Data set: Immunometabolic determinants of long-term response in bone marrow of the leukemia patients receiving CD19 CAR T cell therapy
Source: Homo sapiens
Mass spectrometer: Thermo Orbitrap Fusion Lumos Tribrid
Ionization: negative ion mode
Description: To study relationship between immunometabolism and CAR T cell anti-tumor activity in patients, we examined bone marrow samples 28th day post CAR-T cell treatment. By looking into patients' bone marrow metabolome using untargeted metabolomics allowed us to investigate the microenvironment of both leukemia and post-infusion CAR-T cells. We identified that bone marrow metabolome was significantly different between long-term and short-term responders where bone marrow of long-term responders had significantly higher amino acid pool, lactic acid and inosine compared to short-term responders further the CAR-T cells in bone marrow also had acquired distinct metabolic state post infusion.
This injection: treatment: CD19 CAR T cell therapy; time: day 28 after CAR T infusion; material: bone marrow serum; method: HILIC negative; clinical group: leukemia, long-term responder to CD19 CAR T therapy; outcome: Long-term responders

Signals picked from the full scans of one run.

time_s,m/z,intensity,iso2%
305,430.297,7.2e4,-
305,598.374,4.8e5,-
305,568.363,2.3e5,-
305,624.389,1.2e5,-
306,121.029,5.6e5,-
306,526.294,1.3e5,-
306,342.968,9.3e4,-
307,73.031,7.7e4,-
308,504.310,9.7e5,-
308,154.099,2.3e5,-
308,407.169,1.5e5,-
308,537.332,1.3e5,-
309,341.966,5.3e5,-
309,569.366,7.5e4,-
310,556.353,1.0e6,-
310,505.313,2.7e5,-
310,554.397,1.2e5,-
311,106.041,1.1e6,-
311,178.295,1.4e5,-
311,279.614,2.5e5,-
311,178.298,1.8e5,-
312,121.029,4.8e5,-
312,467.154,4.8e5,-
312,557.355,1.7e5,-
312,509.289,1.2e5,-
312,495.273,7.9e4,-
312,122.084,2.4e5,-
312,416.157,9.6e4,-
312,566.383,8.1e4,-
313,552.331,9.2e5,-
313,177.128,3.5e5,-
313,225.186,3.1e5,-
313,171.139,2.5e5,-
313,540.331,2.1e5,-
313,789.612,1.4e5,-
313,576.331,1.3e5,-
313,507.273,1.0e5,-
314,787.598,3.1e5,-
315,137.036,1.4e5,-
315,122.976,1.1e6,-
